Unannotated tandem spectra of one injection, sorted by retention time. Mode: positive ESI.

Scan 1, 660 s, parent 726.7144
133.832 | 0.23
182.122 | 0.30
227.004 | 0.26
228.137 | 0.32
233.227 | 0.29
237.128 | 0.26
239.142 | 0.39
246.204 | 0.46
257.165 | 0.23
290.206 | 0.31
308.218 | 0.48
318.202 | 0.47
336.220 | 0.50
340.283 | 0.25
354.305 | 0.27
369.314 | 0.27
382.310 | 0.27
390.265 | 0.60
392.291 | 0.23
442.382 | 0.25
452.434 | 0.32
466.390 | 0.29
484.473 | 0.25
554.520 | 0.34
618.538 | 0.48
623.515 | 0.25
661.583 | 0.24
661.624 | 0.26
666.673 | 0.61
667.677 | 0.32
680.589 | 0.24
683.556 | 0.34
684.572 | 0.34
685.588 | 1.00
686.598 | 0.53
687.602 | 0.29

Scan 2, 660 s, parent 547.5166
87.115 | 0.21
107.004 | 0.24
123.112 | 0.26
131.116 | 0.28
176.110 | 0.21
176.133 | 0.32
183.103 | 0.24
185.156 | 0.27
203.221 | 0.31
216.970 | 0.21
227.000 | 0.19
230.080 | 0.21
242.081 | 0.17
251.104 | 0.22
267.035 | 0.19
294.197 | 0.21
302.196 | 0.22
309.148 | 0.23
363.248 | 0.27
370.901 | 0.25
389.249 | 0.27
420.874 | 0.24
432.442 | 0.24
433.488 | 0.19
434.466 | 0.18
435.361 | 0.33
436.375 | 0.43
443.773 | 0.19
489.489 | 0.22
505.464 | 0.17
521.595 | 0.18
523.508 | 0.21
545.357 | 0.22
545.507 | 0.17
545.582 | 0.39
547.518 | 1.00

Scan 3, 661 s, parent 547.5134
53.004 | 0.49
80.962 | 0.32
90.992 | 0.43
107.993 | 0.36
175.071 | 0.37
176.072 | 0.36
227.002 | 0.34
241.024 | 0.45
243.208 | 0.36
253.174 | 0.41
255.918 | 0.37
256.315 | 0.41
301.200 | 0.39
304.952 | 0.33
305.174 | 0.35
316.114 | 0.50
323.226 | 0.41
357.206 | 0.39
360.290 | 0.39
363.255 | 0.33
412.371 | 0.44
418.453 | 0.36
424.404 | 0.33
435.362 | 1.00
445.377 | 0.44
466.161 | 0.37
473.370 | 0.32
481.458 | 0.36
492.532 | 0.46
501.396 | 0.36
507.487 | 0.53
545.482 | 0.37
545.600 | 0.39

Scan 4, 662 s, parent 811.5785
101.061 | 0.14
118.088 | 0.12
175.132 | 0.13
184.080 | 0.17
203.121 | 0.13
219.172 | 0.16
229.146 | 0.14
281.111 | 0.13
301.845 | 0.14
311.014 | 0.14
316.164 | 0.12
317.155 | 0.14
320.146 | 0.16
324.178 | 0.12
329.273 | 0.12
334.161 | 0.13
344.149 | 0.13
354.189 | 0.13
357.094 | 0.14
362.162 | 0.14
372.129 | 0.12
390.948 | 0.15
406.231 | 0.13
430.294 | 0.27
434.054 | 0.13
462.986 | 0.16
464.315 | 0.18
493.306 | 0.14
504.978 | 0.13
575.314 | 0.12
599.616 | 0.13
743.547 | 0.14
747.515 | 0.13
809.396 | 0.12
809.569 | 0.13
811.580 | 1.00

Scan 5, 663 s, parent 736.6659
54.998 | 0.06
113.155 | 0.05
120.993 | 0.06
165.126 | 0.05
166.098 | 0.06
193.129 | 0.09
195.145 | 0.08
201.120 | 0.07
211.148 | 0.07
216.827 | 0.05
217.187 | 0.07
239.143 | 0.61
240.147 | 0.11
255.136 | 0.11
257.157 | 0.19
261.161 | 0.05
269.157 | 0.05
308.214 | 0.06
368.439 | 0.05
369.314 | 0.08
371.318 | 0.06
379.283 | 0.06
448.446 | 0.05
468.306 | 0.05
504.728 | 0.06
623.505 | 0.06
647.571 | 0.10
648.583 | 0.07
673.609 | 0.07
675.630 | 0.24
676.623 | 0.08
732.686 | 0.08
733.307 | 0.06
733.649 | 0.18
734.662 | 0.40
736.667 | 1.00

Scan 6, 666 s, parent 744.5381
99.082 | 0.06
118.085 | 0.07
124.091 | 0.06
175.033 | 0.06
178.150 | 0.05
186.127 | 0.06
187.073 | 0.08
188.092 | 0.06
195.803 | 0.05
213.069 | 0.05
229.141 | 0.06
251.090 | 0.06
308.141 | 0.11
309.155 | 0.09
391.285 | 0.05
392.307 | 0.06
406.297 | 0.06
482.384 | 0.06
487.299 | 0.05
489.307 | 0.05
575.349 | 0.06
630.388 | 0.11
634.417 | 0.05
635.369 | 0.06
645.366 | 0.19
646.386 | 0.07
661.452 | 0.06
682.503 | 0.06
684.521 | 0.07
687.458 | 0.07
688.525 | 0.09
701.430 | 0.10
702.469 | 0.05
716.580 | 0.06
742.518 | 0.12
744.541 | 1.00

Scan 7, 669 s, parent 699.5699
87.068 | 0.07
123.148 | 0.07
212.249 | 0.05
233.230 | 0.06
235.144 | 0.06
311.284 | 0.06
313.262 | 0.05
379.818 | 0.06
385.321 | 0.05
451.458 | 0.06
460.535 | 0.05
466.300 | 0.06
493.525 | 0.05
498.393 | 0.06
505.439 | 0.05
506.804 | 0.06
511.492 | 0.06
521.386 | 0.06
549.665 | 0.06
559.648 | 0.06
579.997 | 0.05
587.630 | 0.08
587.712 | 0.06
589.435 | 0.16
592.620 | 0.05
623.523 | 0.05
624.563 | 0.07
641.558 | 0.05
645.505 | 0.19
646.506 | 0.13
659.039 | 0.05
666.348 | 0.05
685.821 | 0.06
697.589 | 0.07
697.638 | 0.07
699.569 | 1.00

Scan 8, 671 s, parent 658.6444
80.966 | 0.24
117.114 | 0.22
123.068 | 0.20
124.076 | 0.22
176.117 | 0.27
181.123 | 0.19
197.125 | 0.29
232.189 | 0.25
236.921 | 0.20
241.101 | 0.20
244.263 | 0.19
267.268 | 0.20
274.239 | 0.22
286.280 | 0.22
289.356 | 0.24
293.232 | 0.22
295.261 | 0.25
301.266 | 0.20
319.360 | 0.26
334.050 | 0.20
365.270 | 0.20
372.157 | 0.23
413.486 | 0.24
438.334 | 0.23
473.465 | 0.19
475.470 | 0.21
477.423 | 1.00
478.429 | 0.53
479.434 | 0.32
538.704 | 0.23
549.451 | 0.29
549.509 | 0.22
601.572 | 0.21
603.513 | 0.20
656.643 | 0.30
658.645 | 0.77

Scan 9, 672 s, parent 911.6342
101.071 | 0.14
107.047 | 0.13
203.122 | 0.14
243.168 | 0.10
243.943 | 0.13
307.178 | 0.10
360.177 | 0.13
386.912 | 0.15
387.225 | 0.22
393.107 | 0.12
415.223 | 0.17
415.302 | 0.13
416.227 | 0.10
433.237 | 0.20
433.273 | 0.17
439.194 | 0.14
467.194 | 0.12
477.325 | 0.12
490.315 | 0.13
546.389 | 0.10
572.440 | 0.12
573.376 | 0.14
613.026 | 0.12
649.475 | 0.14
670.462 | 0.12
706.930 | 0.12
742.533 | 0.11
743.522 | 0.11
744.505 | 0.15
745.538 | 0.17
767.301 | 0.10
824.177 | 0.11
825.039 | 0.11
907.636 | 0.11
909.581 | 0.29
911.640 | 1.00

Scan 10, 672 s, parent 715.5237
109.101 | 0.15
135.003 | 0.13
195.067 | 0.13
235.163 | 0.12
336.806 | 0.15
349.265 | 0.12
354.153 | 0.14
356.221 | 0.13
431.248 | 0.15
455.192 | 0.12
465.391 | 0.12
477.420 | 0.12
478.328 | 0.12
480.382 | 0.12
482.323 | 0.15
492.271 | 0.12
493.286 | 0.12
495.094 | 0.13
497.278 | 0.19
515.380 | 0.23
516.363 | 0.13
517.389 | 0.14
536.305 | 0.12
543.373 | 0.18
548.371 | 0.12
605.302 | 0.24
606.308 | 0.20
644.505 | 0.16
647.446 | 0.17
649.461 | 0.89
650.469 | 0.23
660.351 | 0.27
661.359 | 0.12
669.406 | 0.29
673.524 | 0.12
715.525 | 1.00

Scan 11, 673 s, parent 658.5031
137.132 | 0.26
177.088 | 0.26
177.114 | 0.26
181.089 | 0.49
197.088 | 0.32
205.153 | 0.26
225.077 | 0.44
231.198 | 0.29
253.186 | 0.29
267.207 | 0.27
268.209 | 0.28
277.180 | 0.26
280.164 | 0.27
295.194 | 0.27
296.260 | 0.30
298.210 | 0.28
310.201 | 0.29
351.177 | 0.27
365.191 | 0.29
406.281 | 0.29
419.302 | 0.28
420.359 | 0.29
476.382 | 0.27
477.317 | 1.00
478.324 | 0.66
488.340 | 0.26
489.319 | 0.63
503.342 | 0.28
549.346 | 0.30
550.344 | 0.29
550.379 | 0.30
561.351 | 0.27
599.486 | 0.34
655.508 | 0.31
656.491 | 0.50
658.501 | 0.92

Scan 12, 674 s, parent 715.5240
115.073 | 0.10
139.078 | 0.09
143.042 | 0.09
172.859 | 0.08
173.071 | 0.09
213.075 | 0.10
214.997 | 0.09
231.092 | 0.10
262.087 | 0.10
371.163 | 0.08
409.079 | 0.10
427.347 | 0.10
439.156 | 0.11
455.193 | 0.20
456.222 | 0.10
497.280 | 0.36
515.384 | 0.18
516.387 | 0.09
527.258 | 0.09
577.523 | 0.10
603.399 | 0.10
605.298 | 0.14
605.360 | 0.09
606.293 | 0.09
631.547 | 0.09
632.516 | 0.10
644.481 | 0.09
647.453 | 0.21
649.467 | 0.42
650.470 | 0.14
658.450 | 0.09
660.353 | 0.34
661.362 | 0.24
669.403 | 0.10
712.594 | 0.09
715.522 | 1.00

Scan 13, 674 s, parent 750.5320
87.043 | 0.03
90.091 | 0.03
177.125 | 0.05
181.086 | 0.02
205.085 | 0.04
223.096 | 0.04
233.080 | 0.03
235.092 | 0.03
251.090 | 0.15
252.092 | 0.07
253.105 | 0.03
269.101 | 0.08
308.149 | 0.02
381.221 | 0.03
434.287 | 0.02
548.385 | 0.07
549.398 | 0.03
576.387 | 0.05
577.372 | 0.03
635.375 | 0.02
636.409 | 0.04
666.528 | 0.15
667.529 | 0.09
668.545 | 0.03
669.957 | 0.02
687.473 | 0.05
688.513 | 0.21
688.605 | 0.03
689.513 | 0.09
690.512 | 0.03
690.587 | 0.03
746.539 | 0.14
747.499 | 0.65
747.613 | 0.02
748.527 | 1.00
750.528 | 0.22

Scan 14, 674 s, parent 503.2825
131.044 | 0.14
131.091 | 0.10
147.112 | 0.15
172.034 | 0.15
173.097 | 0.10
184.883 | 0.10
197.110 | 0.12
205.215 | 0.11
220.985 | 0.11
221.118 | 0.10
278.147 | 0.15
301.225 | 0.15
328.262 | 0.10
338.091 | 0.09
345.020 | 0.11
353.838 | 0.13
371.154 | 0.14
382.358 | 0.12
389.187 | 0.12
389.304 | 0.09
399.230 | 0.30
400.281 | 0.10
411.283 | 0.13
413.404 | 0.10
414.290 | 0.16
426.329 | 0.12
440.369 | 0.13
457.279 | 0.24
457.341 | 0.17
459.406 | 0.16
460.309 | 0.17
501.313 | 0.10
501.383 | 0.18
501.425 | 0.17
501.528 | 0.09
503.283 | 1.00

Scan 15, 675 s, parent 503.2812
126.098 | 0.17
132.985 | 0.13
200.965 | 0.10
206.119 | 0.15
210.185 | 0.11
247.198 | 0.12
254.848 | 0.10
255.054 | 0.15
280.149 | 0.10
285.129 | 0.12
290.217 | 0.11
295.165 | 0.10
328.185 | 0.12
346.283 | 0.14
371.163 | 0.12
374.268 | 0.13
379.106 | 0.13
389.201 | 0.11
390.257 | 0.12
399.243 | 0.13
403.228 | 0.17
440.285 | 0.11
445.246 | 0.12
457.274 | 0.22
458.275 | 0.13
461.394 | 0.11
461.550 | 0.10
468.267 | 0.16
484.502 | 0.17
500.467 | 0.11
501.099 | 0.14
501.341 | 0.18
501.369 | 0.16
501.418 | 0.29
501.477 | 0.23
503.281 | 1.00

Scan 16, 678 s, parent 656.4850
95.087 | 0.11
111.080 | 0.11
125.064 | 0.10
128.956 | 0.10
153.064 | 0.16
158.961 | 0.15
196.839 | 0.09
208.136 | 0.18
217.098 | 0.09
218.150 | 0.09
218.190 | 0.11
240.191 | 0.10
249.171 | 0.11
251.208 | 0.13
264.111 | 0.11
267.085 | 0.10
270.216 | 0.13
280.163 | 0.09
286.847 | 0.12
297.206 | 0.18
310.997 | 0.11
316.221 | 0.09
352.247 | 0.15
374.149 | 0.11
378.186 | 0.13
425.909 | 0.10
477.313 | 0.48
478.318 | 0.19
511.386 | 0.11
515.838 | 0.11
544.360 | 0.26
545.372 | 0.18
546.377 | 0.10
595.526 | 0.10
653.429 | 0.12
656.488 | 1.00

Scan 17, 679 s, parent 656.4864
156.176 | 0.06
161.061 | 0.05
177.127 | 0.06
182.155 | 0.06
197.098 | 0.07
209.138 | 0.07
233.151 | 0.06
251.127 | 0.06
265.788 | 0.06
282.130 | 0.06
293.171 | 0.08
305.025 | 0.06
306.242 | 0.08
334.242 | 0.05
365.248 | 0.05
385.283 | 0.06
387.369 | 0.06
398.977 | 0.06
403.245 | 0.06
416.234 | 0.08
432.233 | 0.08
433.221 | 0.08
477.315 | 0.21
478.323 | 0.08
492.773 | 0.06
498.518 | 0.05
517.294 | 0.05
544.356 | 0.13
545.366 | 0.08
576.977 | 0.05
585.531 | 0.08
595.424 | 0.05
620.475 | 0.06
638.434 | 0.06
654.410 | 0.07
656.483 | 1.00

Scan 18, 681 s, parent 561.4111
107.970 | 0.10
133.086 | 0.11
138.137 | 0.11
155.070 | 0.09
176.060 | 0.11
181.118 | 0.10
197.048 | 0.09
216.922 | 0.16
239.123 | 0.13
264.830 | 0.11
276.125 | 0.14
281.175 | 0.12
281.302 | 0.14
282.281 | 0.24
283.266 | 0.11
293.171 | 0.09
328.351 | 0.11
337.172 | 0.12
338.166 | 0.15
357.147 | 0.12
399.191 | 0.09
419.240 | 0.09
449.285 | 0.42
450.290 | 0.21
455.303 | 0.12
457.284 | 0.09
508.904 | 0.10
515.308 | 0.23
531.432 | 0.10
539.048 | 0.10
553.250 | 0.09
558.118 | 0.09
559.382 | 0.62
559.455 | 0.17
559.520 | 0.41
561.411 | 1.00

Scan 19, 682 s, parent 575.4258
127.078 | 0.14
130.158 | 0.14
137.069 | 0.11
156.035 | 0.12
163.152 | 0.22
173.132 | 0.12
178.166 | 0.11
187.146 | 0.12
195.150 | 0.12
197.073 | 0.12
203.143 | 0.11
223.183 | 0.11
233.155 | 0.28
234.011 | 0.11
235.173 | 0.20
251.163 | 0.16
251.240 | 0.13
253.181 | 0.19
269.170 | 0.11
269.209 | 0.12
271.199 | 0.13
272.976 | 0.11
289.172 | 0.11
292.155 | 0.21
371.166 | 0.27
381.293 | 0.12
403.278 | 0.16
405.300 | 0.12
438.219 | 0.11
464.310 | 0.11
515.408 | 0.14
520.599 | 0.11
572.335 | 0.12
573.373 | 0.30
573.490 | 0.20
575.423 | 1.00

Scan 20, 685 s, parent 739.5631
105.054 | 0.06
164.008 | 0.08
184.777 | 0.06
210.076 | 0.06
216.137 | 0.06
251.091 | 0.13
262.144 | 0.24
269.108 | 0.07
272.188 | 0.05
280.155 | 0.15
290.135 | 0.08
308.146 | 0.82
308.957 | 0.06
309.153 | 0.25
391.281 | 0.26
464.742 | 0.06
467.199 | 0.06
479.655 | 0.06
550.412 | 0.07
570.363 | 0.07
575.428 | 0.72
576.432 | 0.35
577.432 | 0.09
578.446 | 0.07
583.387 | 0.06
630.392 | 0.12
659.546 | 0.06
682.503 | 0.09
683.501 | 0.06
684.515 | 0.09
700.431 | 0.06
701.433 | 0.10
702.440 | 0.08
735.452 | 0.06
736.471 | 0.11
739.558 | 1.00

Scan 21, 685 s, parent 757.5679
163.006 | 0.10
175.122 | 0.12
191.106 | 0.10
195.972 | 0.15
216.922 | 0.10
235.125 | 0.11
243.093 | 0.13
253.144 | 0.11
255.156 | 0.12
279.175 | 0.10
280.116 | 0.15
302.115 | 0.10
313.197 | 0.10
320.214 | 0.11
346.162 | 0.10
356.227 | 0.10
405.275 | 0.12
417.902 | 0.12
422.270 | 0.11
446.526 | 0.11
452.329 | 0.13
458.264 | 0.12
489.126 | 0.12
503.380 | 0.11
545.352 | 0.18
557.977 | 0.12
585.406 | 0.13
650.449 | 0.13
698.517 | 0.13
702.506 | 0.10
717.443 | 0.24
735.434 | 0.11
753.587 | 0.12
754.570 | 0.13
755.573 | 0.11
757.569 | 1.00

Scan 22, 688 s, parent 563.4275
87.043 | 0.05
100.859 | 0.05
107.970 | 0.05
118.093 | 0.05
131.071 | 0.05
175.049 | 0.05
186.829 | 0.05
189.170 | 0.06
206.902 | 0.05
217.081 | 0.05
226.954 | 0.09
281.222 | 0.05
282.281 | 0.05
310.309 | 0.08
341.187 | 0.06
362.203 | 0.05
449.290 | 0.11
450.290 | 0.05
451.301 | 0.22
452.307 | 0.05
453.290 | 0.05
457.295 | 0.05
467.172 | 0.05
494.387 | 0.08
496.381 | 0.04
519.561 | 0.05
521.372 | 0.08
523.392 | 0.05
539.990 | 0.05
541.271 | 0.06
560.380 | 0.07
560.396 | 0.06
560.524 | 0.05
561.326 | 0.24
561.409 | 0.12
563.429 | 1.00

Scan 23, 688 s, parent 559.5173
97.068 | 0.35
107.966 | 0.27
127.053 | 0.33
133.084 | 0.28
141.049 | 0.54
169.047 | 0.83
176.065 | 0.29
205.053 | 0.36
209.095 | 0.24
226.950 | 0.25
256.916 | 0.31
268.020 | 0.33
305.164 | 0.33
312.996 | 0.28
321.126 | 0.24
337.154 | 0.30
344.101 | 0.28
357.148 | 0.27
379.227 | 0.36
416.981 | 0.24
417.683 | 0.29
423.276 | 0.26
436.781 | 0.34
449.294 | 0.55
449.346 | 0.27
451.297 | 0.79
457.367 | 0.30
513.342 | 0.32
515.323 | 0.67
519.360 | 0.48
556.434 | 0.29
556.547 | 0.32
557.442 | 0.88
557.479 | 0.64
559.514 | 1.00

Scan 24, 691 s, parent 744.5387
92.890 | 0.06
119.085 | 0.08
135.084 | 0.07
232.142 | 0.08
233.075 | 0.07
251.094 | 0.16
253.106 | 0.07
308.147 | 0.10
312.715 | 0.08
430.971 | 0.07
452.775 | 0.07
477.658 | 0.09
489.971 | 0.07
542.363 | 0.07
554.409 | 0.08
570.369 | 0.12
576.435 | 0.15
577.436 | 0.11
613.439 | 0.09
632.420 | 0.10
632.467 | 0.08
636.399 | 0.15
666.528 | 0.26
667.528 | 0.07
682.501 | 0.20
682.545 | 0.07
683.512 | 0.11
684.512 | 0.08
688.508 | 0.32
702.412 | 0.12
703.411 | 0.12
740.578 | 0.08
741.473 | 0.07
741.550 | 0.10
742.525 | 0.67
744.539 | 1.00

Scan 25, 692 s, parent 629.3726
90.974 | 0.04
147.001 | 0.04
157.079 | 0.03
166.118 | 0.03
176.097 | 0.05
239.080 | 0.04
269.861 | 0.03
295.121 | 0.03
302.150 | 0.03
313.188 | 0.03
316.070 | 0.04
337.068 | 0.04
360.231 | 0.03
371.165 | 0.04
381.172 | 0.03
383.147 | 0.04
387.216 | 0.03
394.964 | 0.04
415.512 | 0.03
483.042 | 0.03
496.273 | 0.03
496.323 | 0.03
499.259 | 0.03
547.592 | 0.03
552.319 | 0.04
559.471 | 0.03
560.511 | 0.03
562.409 | 0.03
563.436 | 0.05
583.296 | 0.03
609.368 | 0.04
621.430 | 0.03
626.383 | 0.04
627.481 | 0.05
627.525 | 0.03
629.375 | 1.00

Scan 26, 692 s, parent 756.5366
130.157 | 0.09
150.071 | 0.08
153.096 | 0.08
158.963 | 0.09
184.129 | 0.07
226.076 | 0.08
247.136 | 0.07
260.153 | 0.07
274.140 | 0.07
296.985 | 0.09
319.081 | 0.11
320.151 | 0.22
335.115 | 0.07
375.169 | 0.08
391.276 | 0.07
400.913 | 0.08
420.805 | 0.07
545.464 | 0.09
555.070 | 0.07
584.391 | 0.08
585.409 | 0.10
585.891 | 0.08
603.493 | 0.08
645.419 | 0.07
696.517 | 0.12
696.580 | 0.08
697.523 | 0.09
699.483 | 0.08
717.423 | 0.08
751.549 | 0.08
752.383 | 0.07
753.563 | 0.22
753.662 | 0.15
754.575 | 0.21
754.817 | 0.09
756.535 | 1.00

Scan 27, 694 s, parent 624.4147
142.085 | 0.09
158.962 | 0.08
160.125 | 0.12
176.062 | 0.09
235.158 | 0.07
239.184 | 0.08
242.293 | 0.08
301.103 | 0.07
314.121 | 0.08
322.202 | 0.10
357.188 | 0.08
379.009 | 0.07
383.336 | 0.09
423.835 | 0.07
438.417 | 0.08
439.205 | 0.21
440.192 | 0.08
441.202 | 0.07
479.574 | 0.09
487.354 | 0.07
495.263 | 1.00
496.267 | 0.27
497.275 | 0.09
498.314 | 0.08
551.328 | 0.50
552.329 | 0.20
559.493 | 0.08
561.451 | 0.08
570.370 | 0.08
607.386 | 0.39
607.498 | 0.08
608.396 | 0.19
621.338 | 0.08
621.476 | 0.12
622.393 | 0.10
622.619 | 0.08

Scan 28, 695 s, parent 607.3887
115.075 | 0.21
117.092 | 0.29
121.099 | 0.18
210.050 | 0.19
232.954 | 0.21
233.178 | 0.24
276.105 | 0.22
281.302 | 0.21
282.273 | 0.18
294.278 | 0.18
299.997 | 0.19
322.238 | 0.20
328.083 | 0.19
329.281 | 0.19
331.930 | 0.18
343.142 | 0.19
355.072 | 0.28
369.201 | 0.20
383.141 | 0.35
384.135 | 0.22
385.188 | 0.20
389.158 | 0.19
402.163 | 0.22
436.090 | 0.20
439.203 | 0.74
441.215 | 0.20
443.268 | 0.18
469.085 | 0.18
476.107 | 0.22
479.379 | 0.21
495.260 | 1.00
496.260 | 0.46
551.325 | 0.30
604.395 | 0.30
605.421 | 0.19
605.471 | 0.30

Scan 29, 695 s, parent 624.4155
117.089 | 0.10
158.012 | 0.08
175.034 | 0.08
176.070 | 0.10
186.131 | 0.08
213.008 | 0.08
219.209 | 0.09
226.955 | 0.07
268.791 | 0.12
284.813 | 0.07
291.139 | 0.07
293.140 | 0.08
348.789 | 0.07
355.072 | 0.08
374.249 | 0.08
383.144 | 0.08
412.821 | 0.08
436.165 | 0.11
439.202 | 0.24
440.213 | 0.11
455.722 | 0.09
486.570 | 0.07
495.262 | 1.00
495.406 | 0.08
496.268 | 0.21
551.329 | 0.39
552.337 | 0.11
553.459 | 0.07
554.372 | 0.07
566.456 | 0.07
568.338 | 0.07
605.365 | 0.07
607.387 | 0.21
608.392 | 0.08
621.426 | 0.11
622.432 | 0.17

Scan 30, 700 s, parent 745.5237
112.980 | 0.15
157.119 | 0.14
194.115 | 0.16
197.082 | 0.14
212.089 | 0.13
235.046 | 0.14
235.144 | 0.18
237.145 | 0.13
243.121 | 0.14
244.163 | 0.18
264.157 | 0.22
266.161 | 0.12
267.083 | 0.14
271.015 | 0.14
288.128 | 0.15
306.199 | 0.13
307.191 | 0.16
380.242 | 0.15
483.777 | 0.13
546.421 | 0.14
554.401 | 0.12
569.451 | 0.15
572.382 | 0.13
666.526 | 0.15
687.961 | 0.15
688.504 | 0.21
699.869 | 0.15
701.430 | 0.39
702.432 | 0.50
712.553 | 0.16
731.193 | 0.17
736.821 | 0.15
741.526 | 0.19
742.513 | 0.21
743.524 | 0.48
745.527 | 1.00

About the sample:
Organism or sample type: Staphylococcus aureus
Acquired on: maXis
Preparation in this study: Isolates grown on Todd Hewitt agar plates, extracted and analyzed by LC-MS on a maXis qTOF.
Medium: Todd Hewitt agar
Material: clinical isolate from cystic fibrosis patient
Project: CF Strains Todd Hewitt Agar
